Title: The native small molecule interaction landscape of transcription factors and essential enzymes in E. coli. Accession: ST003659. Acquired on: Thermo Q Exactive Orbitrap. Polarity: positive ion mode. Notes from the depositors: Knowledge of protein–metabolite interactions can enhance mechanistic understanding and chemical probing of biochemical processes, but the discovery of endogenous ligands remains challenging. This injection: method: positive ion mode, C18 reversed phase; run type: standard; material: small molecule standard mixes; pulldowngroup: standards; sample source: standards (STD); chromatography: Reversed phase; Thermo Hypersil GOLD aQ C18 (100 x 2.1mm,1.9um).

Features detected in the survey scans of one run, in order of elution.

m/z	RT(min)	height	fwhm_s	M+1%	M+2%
178.159	3.87	6.7e4	6	-	-
291.896	3.87	6.0e4	12	-	-
217.158	3.87	4.1e4	8	-	-
307.036	3.88	3.0e5	7	-	-
543.163	3.88	2.1e5	4	-	-
313.087	3.88	1.5e5	6	-	-
327.134	3.88	1.0e5	5	-	-
411.109	3.88	6.0e4	15	-	-
329.177	3.88	5.9e4	26	-	-
268.960	3.90	1.5e5	7	-	-
295.062	3.90	1.4e5	8	-	-
235.063	3.90	9.6e4	7	-	-
309.079	3.90	8.5e4	5	-	-
359.115	3.90	6.2e4	10	-	-
327.180	3.90	5.2e4	35	-	-
227.164	3.90	4.6e4	11	-	-
341.104	3.91	1.6e5	21	-	-
237.185	3.91	1.5e5	12	-	-
298.110	3.91	1.4e5	5	-	-
244.191	3.91	1.1e5	4	-	-
183.091	3.91	7.3e4	23	-	-
247.169	3.91	6.5e4	31	-	-
236.976	3.91	6.5e4	9	-	-
277.141	3.91	5.9e4	15	-	-
339.089	3.91	5.2e4	10	-	-
233.117	3.91	5.2e4	8	-	-
339.053	3.91	5.0e4	4	-	-
583.255	3.91	4.7e4	9	-	-
255.159	3.93	3.3e5	6	-	-
415.087	3.93	1.9e5	11	-	-
638.302	3.93	1.8e5	4	-	-
181.076	3.93	1.6e5	6	-	-
210.936	3.93	9.4e4	128	-	-
255.195	3.93	9.1e4	10	-	-
365.195	3.93	6.2e4	40	-	-
277.128	3.93	5.2e4	9	-	-
341.878	3.93	3.5e4	8	-	-
301.073	3.95	2.6e5	5	-	-
362.217	3.95	1.8e5	8	-	-
165.127	3.95	1.5e5	7	-	-
283.063	3.95	1.3e5	14	-	-
452.249	3.95	7.4e4	6	-	-
407.205	3.95	4.5e4	11	-	-
279.094	3.96	2.1e5	4	-	-
357.099	3.96	2.1e5	11	-	-
433.117	3.96	1.9e5	4	-	-
447.094	3.96	1.2e5	6	-	-
450.270	3.96	9.3e4	5	-	-
657.258	3.96	8.9e4	4	-	-
271.263	3.96	5.3e4	17	-	-
381.189	3.96	5.1e4	9	-	-
403.029	3.98	2.9e5	5	-	-
332.997	3.98	2.7e5	5	-	-
341.069	3.98	2.7e5	5	-	-
454.974	3.98	2.3e5	5	-	-
311.076	3.98	2.0e5	5	-	-
197.096	3.98	2.0e5	5	-	-
366.019	3.98	1.7e5	4	-	-
316.984	3.98	1.6e5	5	-	-
313.065	3.98	1.6e5	4	-	-
341.031	3.98	1.6e5	4	-	-
317.096	3.98	1.5e5	4	-	-
210.068	3.98	1.4e5	4	-	-
356.034	3.98	1.4e5	4	-	-
299.036	3.98	1.2e5	4	-	-
347.012	3.98	1.1e5	8	-	-
422.200	3.98	1.1e5	4	-	-
397.222	3.98	1.0e5	14	-	-
419.127	3.98	9.1e4	4	-	-
455.225	3.98	9.1e4	9	-	-
285.170	3.98	7.0e4	10	-	-
249.110	3.98	6.2e4	4	-	-
418.243	3.98	5.5e4	8	-	-
258.901	3.98	5.4e4	5	-	-
383.206	3.98	5.4e4	38	-	-
409.285	3.98	5.1e4	6	-	-
261.131	3.98	4.9e4	12	-	-
167.034	3.98	4.3e4	4	-	-
262.983	3.98	3.7e4	7	-	-
429.249	4.00	2.3e5	5	-	-
223.133	4.00	2.1e5	7	-	-
318.300	4.00	1.5e5	7	-	-
432.258	4.00	1.2e5	8	-	-
451.231	4.00	1.1e5	6	-	-
251.164	4.00	1.0e5	35	-	-
356.280	4.00	9.8e4	6	-	-
441.298	4.00	5.4e4	16	-	-
423.236	4.00	5.4e4	27	-	-
421.221	4.00	4.8e4	16	-	-
274.933	4.00	4.2e4	10	-	-
252.979	4.00	4.1e4	11	-	-
414.112	4.00	4.0e4	15	-	-
373.131	4.00	3.6e4	10	-	-
225.148	4.01	2.8e5	7	-	-
411.238	4.01	2.8e5	5	-	-
483.167	4.01	8.8e4	4	-	-
370.085	4.01	5.1e4	22	-	-
325.073	4.01	4.8e4	17	-	-
203.107	4.01	4.3e4	5	-	-
453.249	4.01	4.0e4	10	-	-
